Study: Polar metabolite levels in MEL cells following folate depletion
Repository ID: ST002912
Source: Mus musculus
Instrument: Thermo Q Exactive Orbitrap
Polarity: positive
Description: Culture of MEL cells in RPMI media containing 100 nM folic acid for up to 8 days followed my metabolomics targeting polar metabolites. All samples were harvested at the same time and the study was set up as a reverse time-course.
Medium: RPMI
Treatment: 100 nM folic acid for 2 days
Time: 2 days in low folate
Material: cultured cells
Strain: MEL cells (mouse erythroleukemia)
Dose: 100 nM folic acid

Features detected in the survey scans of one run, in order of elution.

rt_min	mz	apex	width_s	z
8.97	98.984	8.5e5	16	-
8.97	344.073	5.8e5	16	-
8.97	396.157	5.4e5	10	-
8.97	135.096	5.2e5	14	-
8.97	105.110	4.3e5	11	-
8.97	256.199	4.3e5	11	-
8.97	213.016	3.5e5	9	-
8.97	364.089	3.5e5	15	-
8.97	297.068	3.4e5	10	-
8.97	114.091	2.9e5	16	-
8.97	298.064	2.8e5	11	-
8.97	384.065	2.0e5	16	-
9.01	258.140	7.0e5	16	-
9.01	257.968	3.7e5	10	-
9.01	97.028	3.0e5	20	-
9.01	317.192	2.6e5	5	-
9.01	433.332	2.3e5	11	-
9.01	478.104	2.2e5	9	-
9.01	296.057	1.9e5	9	-
9.01	494.101	1.9e5	9	-
9.04	405.208	8.2e5	16	1
9.04	133.063	6.7e5	16	-
9.04	386.168	6.3e5	9	-
9.04	260.042	3.6e5	11	-
9.04	132.024	3.5e5	11	-
9.04	258.063	2.9e5	5	-
9.04	172.116	2.8e5	39	-
9.04	132.116	2.3e5	9	-
9.04	313.143	2.0e5	7	-
9.04	484.114	1.1e5	7	-
9.08	83.060	7.1e5	11	-
9.08	343.152	6.9e5	12	-
9.08	320.114	5.5e5	18	-
9.08	302.063	5.4e5	11	-
9.08	90.058	5.2e5	7	-
9.08	309.129	3.3e5	11	-
9.08	91.052	3.2e5	9	-
9.08	133.071	2.7e5	7	-
9.08	162.076	2.2e5	14	-
9.08	195.123	2.2e5	25	-
9.08	244.190	2.0e5	14	-
9.08	304.113	1.9e5	11	-
9.08	273.253	1.7e5	7	-
9.08	338.050	1.7e5	8	-
9.08	308.065	1.6e5	6	-
9.08	90.091	1.3e5	11	-
9.08	306.129	1.2e5	9	-
9.08	334.089	9.7e4	5	-
9.10	500.178	2.1e5	10	-
9.12	149.023	5.1e5	50	-
9.12	230.095	4.9e5	14	-
9.12	97.991	4.8e5	20	-
9.12	89.107	4.1e5	16	-
9.12	194.117	3.5e5	20	-
9.12	760.582	3.3e5	20	-
9.12	398.109	3.1e5	9	-
9.12	154.044	2.7e5	27	-
9.12	391.101	2.6e5	9	-
9.12	72.081	2.6e5	20	-
9.12	335.094	2.4e5	9	-
9.12	245.233	2.0e5	11	-
9.12	323.108	2.0e5	3	-
9.12	307.026	1.9e5	10	-
9.12	139.018	1.9e5	14	-
9.12	399.186	1.7e5	9	-
9.12	472.239	1.7e5	7	-
9.12	423.732	1.7e5	7	-
9.12	427.389	1.6e5	9	-
9.12	301.074	1.5e5	11	-
9.12	746.603	1.4e5	9	-
9.12	251.980	1.3e5	5	-
9.12	319.118	1.3e5	9	-
9.12	328.185	1.3e5	7	-
9.12	340.153	1.1e5	11	-
9.12	350.121	1.1e5	16	-
9.12	400.254	1.1e5	5	-
9.12	393.290	1.1e5	30	-
9.12	406.131	1.0e5	5	-
9.12	414.064	1.0e5	11	-
9.12	358.979	9.8e4	14	-
9.12	402.160	9.2e4	7	-
9.12	331.001	9.1e4	9	-
9.12	499.181	7.7e4	5	-
9.12	332.145	7.2e4	5	-
9.14	469.070	1.7e5	10	-
9.14	407.075	8.1e4	9	-
9.14	361.135	7.6e4	9	-
9.16	320.090	7.8e5	15	1
9.16	330.148	4.8e5	16	-
9.16	232.042	4.6e5	11	-
9.16	276.195	4.1e5	19	1
9.16	190.107	4.1e5	23	-
9.16	370.051	4.0e5	10	1
9.16	206.048	3.9e5	11	-
9.16	214.032	3.7e5	9	-
9.16	73.788	3.5e5	16	-
9.16	378.150	2.8e5	11	-
9.16	386.146	2.7e5	16	-
9.16	231.097	2.5e5	39	-
9.16	976.158	2.2e5	14	-
9.16	226.180	2.2e5	16	-
9.16	234.076	2.1e5	16	-
9.16	284.196	2.0e5	14	-
9.16	345.077	2.0e5	18	-
9.16	230.026	1.9e5	9	-
9.16	353.120	1.3e5	23	-
9.16	361.207	1.3e5	6	-
9.16	460.239	1.2e5	9	-
9.16	383.115	1.2e5	7	-
9.16	297.092	1.2e5	7	-
9.16	339.344	1.1e5	16	-
9.16	471.231	1.0e5	7	-
9.16	351.112	9.3e4	5	-
9.16	435.057	8.8e4	9	-
9.16	254.069	7.7e4	9	-
9.16	352.320	7.1e4	5	-
9.16	458.167	6.8e4	7	-
9.16	254.995	6.8e4	5	-
9.17	279.159	2.1e5	32	1
9.17	342.072	1.3e5	9	-
9.17	515.188	8.7e4	7	-
9.19	170.057	8.5e5	9	-
9.19	237.107	6.2e5	16	-
9.19	377.202	5.2e5	10	-
9.19	209.076	5.0e5	25	-
9.19	180.086	4.3e5	23	-
9.19	202.180	4.3e5	32	-
9.19	225.071	3.9e5	29	-
9.19	694.125	3.4e5	11	1
9.19	172.133	3.3e5	18	-
9.19	261.108	2.5e5	11	-
9.19	253.103	2.4e5	6	-
9.19	233.113	2.2e5	20	-
9.19	146.045	2.0e5	11	-
9.19	159.149	1.3e5	14	-
9.19	289.114	1.1e5	9	-
9.19	182.165	1.1e5	9	-
9.19	384.548	1.1e5	9	-
9.19	390.114	1.1e5	16	-
9.19	441.566	1.0e5	7	2
9.19	258.075	1.0e5	7	-
9.19	311.185	9.0e4	7	-
9.19	385.150	8.4e4	11	-
9.19	348.574	8.4e4	7	-
9.19	269.211	8.1e4	7	-
9.19	417.209	8.1e4	7	-
9.19	399.112	6.8e4	7	-
9.21	426.047	1.7e5	10	-
9.21	465.105	7.5e4	9	-
9.23	235.633	7.5e5	14	2
9.23	374.130	4.6e5	14	1
9.23	284.079	3.4e5	18	-
9.23	128.107	3.1e5	29	-
9.23	158.154	2.8e5	18	-
9.23	470.260	2.8e5	9	1
9.23	768.087	2.3e5	9	-
9.23	158.996	2.1e5	11	-
9.23	184.181	2.1e5	18	-
9.23	358.163	2.0e5	13	-
9.23	383.399	1.9e5	11	1
9.23	208.045	1.8e5	14	-
9.23	543.071	1.6e5	11	1
9.23	279.118	1.4e5	7	-
9.23	229.199	1.3e5	14	-
9.23	339.263	1.2e5	9	-
9.23	335.063	1.1e5	7	-
9.23	384.149	1.1e5	18	-
9.23	431.383	9.5e4	9	-
9.23	295.101	9.0e4	11	-
9.23	313.069	8.6e4	14	-
9.23	444.308	8.3e4	7	-
9.23	426.585	8.2e4	7	-
9.23	532.383	7.5e4	20	-
9.23	415.211	6.9e4	7	-
9.25	304.161	1.2e5	11	-
9.27	136.062	8.2e5	23	-
9.27	130.044	4.8e5	9	-
9.27	124.059	4.7e5	14	-
9.27	73.901	4.0e5	16	-
9.27	189.123	4.0e5	14	-
9.27	675.104	3.5e5	11	-
9.27	147.122	3.2e5	16	-
9.27	395.049	2.1e5	7	-
9.27	190.034	1.9e5	16	-
9.27	524.057	1.8e5	9	1
9.27	168.138	1.4e5	11	-
9.27	387.151	1.4e5	15	-
9.27	314.054	1.3e5	11	-
9.27	365.086	1.3e5	9	-
9.27	424.570	9.5e4	7	-
9.29	542.067	7.9e5	10	-
9.29	309.048	2.8e5	9	-
9.29	428.036	2.7e5	13	-
9.29	272.053	1.6e5	10	-
9.29	389.166	8.3e4	11	-
9.31	298.039	5.1e5	8	-
9.31	560.078	3.9e5	16	-
9.31	283.067	3.5e5	14	-
9.31	296.043	3.3e5	18	-
9.31	382.115	3.1e5	6	-
9.31	385.171	2.9e5	17	-
9.31	297.039	2.3e5	6	-
9.31	247.092	2.1e5	11	-
9.31	185.032	1.8e5	14	-
9.31	442.127	1.7e5	16	-
9.31	265.139	1.4e5	7	-
9.31	420.331	1.3e5	23	1
9.31	313.175	1.1e5	7	-
9.31	536.165	9.4e4	20	-
9.31	288.118	8.3e4	7	-
9.31	537.087	7.8e4	7	-
9.31	470.224	7.6e4	7	-
9.31	286.103	7.4e4	7	-
9.31	467.054	7.3e4	11	-
9.31	256.175	7.2e4	7	-
9.31	428.274	7.2e4	5	-
9.31	379.070	7.0e4	7	-
9.33	293.145	1.6e5	9	-
9.35	147.124	8.9e5	16	-
9.35	848.132	5.2e5	11	1
9.35	214.986	4.3e5	29	-
9.35	171.149	4.2e5	50	-
9.35	256.012	4.0e5	10	-
9.35	281.061	2.7e5	9	-
9.35	147.060	2.3e5	9	-
9.35	244.165	2.3e5	9	-
9.35	272.171	2.0e5	12	-
9.35	105.104	1.8e5	9	-
9.35	233.914	1.7e5	11	-
9.35	440.052	1.5e5	9	-
9.35	462.181	1.4e5	11	-
9.35	429.136	1.1e5	9	-
9.35	367.149	1.0e5	15	-
9.35	417.040	9.4e4	9	-
9.35	471.104	9.3e4	7	-
9.35	311.123	8.3e4	11	-
9.35	537.166	7.5e4	7	-
9.35	515.257	6.9e4	7	-
9.38	102.055	9.1e5	14	-
9.38	146.980	7.4e5	25	-
9.38	278.032	6.5e5	17	-
9.38	527.567	5.8e5	7	1
9.38	210.061	5.6e5	34	-
9.38	131.047	5.5e5	14	-
9.38	147.017	5.2e5	14	-
9.38	147.135	5.0e5	16	-
9.38	147.063	4.9e5	11	-
9.38	938.739	3.6e5	11	-
9.38	377.028	3.5e5	20	-
9.38	393.082	3.3e5	8	-
9.38	112.039	3.1e5	9	-
9.38	389.177	2.6e5	15	-
9.38	110.027	2.2e5	16	-
9.38	431.562	2.1e5	7	-
9.38	318.024	2.1e5	10	-
9.38	428.083	1.8e5	7	-
9.38	75.031	1.6e5	9	-
9.38	412.089	1.5e5	7	-
9.38	399.033	1.3e5	9	-
9.38	333.085	1.3e5	9	-
9.38	377.038	1.1e5	16	-
9.38	111.092	1.1e5	11	-
9.38	277.102	1.0e5	11	-
9.38	451.158	9.1e4	7	-
9.38	281.134	8.7e4	9	-
9.40	467.137	9.0e4	9	-
9.42	377.087	8.6e5	26	-
9.42	147.067	7.6e5	16	-
9.42	323.144	7.5e5	14	-
9.42	126.022	7.4e5	14	-
9.42	507.125	5.1e5	7	-
9.42	171.076	4.4e5	18	-
9.42	439.550	4.1e5	10	-
9.42	344.065	4.0e5	14	-
9.42	379.086	4.0e5	26	-
9.42	373.037	3.4e5	15	-
9.42	130.057	3.4e5	11	-
9.42	384.042	3.3e5	19	-
9.42	351.055	2.8e5	18	1
9.42	130.000	2.3e5	14	-
9.42	330.996	2.2e5	7	-
9.42	297.084	2.0e5	16	-
9.42	422.101	1.8e5	11	-
9.42	389.011	1.6e5	11	-
9.42	442.088	1.6e5	11	-
9.42	415.042	1.6e5	23	-
9.42	456.165	1.5e5	7	-
9.42	396.026	1.1e5	9	-
9.42	436.062	1.1e5	7	-
9.42	532.062	1.1e5	7	-
9.42	473.154	1.1e5	11	-
9.42	256.175	1.0e5	7	-
9.42	390.096	9.8e4	14	-
9.42	254.069	9.8e4	7	-
9.42	496.104	9.5e4	11	-
9.42	336.063	9.4e4	7	-
9.42	506.129	9.0e4	9	-
9.42	400.015	7.7e4	7	-
9.42	295.113	7.2e4	7	-
9.44	360.060	8.2e5	27	-
9.46	133.054	7.3e5	9	-
9.46	255.016	6.8e5	6	-
9.46	344.052	4.9e5	7	-
9.46	237.006	3.0e5	20	-
9.46	232.042	2.8e5	16	-
9.46	423.110	2.1e5	8	-
9.46	112.050	2.0e5	14	-
9.46	528.069	1.7e5	12	-
9.46	323.017	1.7e5	7	-
9.46	406.114	1.6e5	14	-
9.46	272.043	1.5e5	19	-
9.46	350.146	1.2e5	7	-
9.46	365.104	1.2e5	7	-
9.46	276.155	1.1e5	7	-
9.46	300.201	1.0e5	9	-
9.46	279.036	9.4e4	5	-
9.46	252.107	9.1e4	7	-
9.46	344.554	8.6e4	7	-
9.46	461.016	8.2e4	7	-
9.46	519.580	8.0e4	5	-
9.46	526.430	7.9e4	7	-
9.46	348.574	6.9e4	7	-
9.46	336.035	6.9e4	9	-
9.48	304.113	1.6e5	11	-
9.50	233.076	7.6e5	14	-
9.50	142.021	7.1e5	20	-
9.50	421.110	6.8e5	12	-
9.50	483.109	4.8e5	12	1
9.50	207.061	4.6e5	25	-
9.50	399.012	3.8e5	18	-
9.50	365.129	3.3e5	9	1
9.50	171.016	2.8e5	9	-
9.50	380.088	1.4e5	15	-
9.50	345.069	1.4e5	7	-
9.50	383.111	1.1e5	7	-
9.50	398.016	1.1e5	14	-
9.50	404.112	9.9e4	7	-
9.50	303.060	9.3e4	7	-
9.50	377.057	8.9e4	11	-
9.50	324.147	8.2e4	9	-
9.50	396.094	7.6e4	9	-
9.50	365.012	7.5e4	9	-
9.50	385.043	7.3e4	14	-
9.50	409.183	7.3e4	7	-
9.50	268.102	7.2e4	8	-
9.52	255.058	2.2e5	9	-
9.54	492.112	6.1e5	19	-
9.54	382.042	5.3e5	17	-
9.54	190.071	3.9e5	14	-
9.54	317.078	1.7e5	9	-
9.54	545.091	1.7e5	12	1
9.54	279.686	1.5e5	11	-
9.54	347.039	1.5e5	9	-
9.54	405.143	1.3e5	14	-
9.54	419.188	1.2e5	9	-
9.54	411.033	1.1e5	11	-
9.54	373.172	1.0e5	7	-
9.54	387.069	8.8e4	7	-
9.54	384.078	8.5e4	7	-
9.54	509.105	8.2e4	5	-
9.54	413.037	7.0e4	9	-
9.55	412.138	2.7e5	9	-
9.55	335.102	1.2e5	7	-
9.57	113.023	6.4e5	23	-
9.57	133.068	5.9e5	11	-
9.57	276.998	4.5e5	18	-
9.57	266.087	4.4e5	15	-
9.57	222.097	4.4e5	16	-
9.57	263.087	3.5e5	8	-
9.57	361.171	2.6e5	11	-
9.57	553.061	2.1e5	16	-
9.57	373.047	2.0e5	16	-
9.57	376.539	1.7e5	9	-
9.57	395.140	1.6e5	6	-
9.57	450.104	1.5e5	9	-
9.57	98.023	1.4e5	9	-
9.57	430.064	1.4e5	14	-
9.57	491.189	1.2e5	7	-
9.57	313.143	1.2e5	7	-
9.57	206.066	1.1e5	9	-
9.57	360.150	1.1e5	14	-
9.57	363.061	1.0e5	16	-
9.57	403.093	9.5e4	7	-
9.57	348.044	8.6e4	7	-
9.57	365.055	7.9e4	7	-
9.59	435.019	1.5e5	18	-
9.59	456.208	1.4e5	11	-
9.59	333.176	1.1e5	9	-
9.61	133.065	6.4e5	14	-
9.61	308.231	4.3e5	9	-
9.61	566.041	3.7e5	18	-
9.61	308.051	3.0e5	6	-
9.61	133.069	2.9e5	7	-
9.61	308.140	2.1e5	9	-
9.61	224.076	1.5e5	14	-
9.61	416.067	1.5e5	14	-
9.61	285.069	1.5e5	5	-
9.61	272.112	1.2e5	7	-
9.61	253.065	1.1e5	11	-
9.61	491.112	9.1e4	7	-
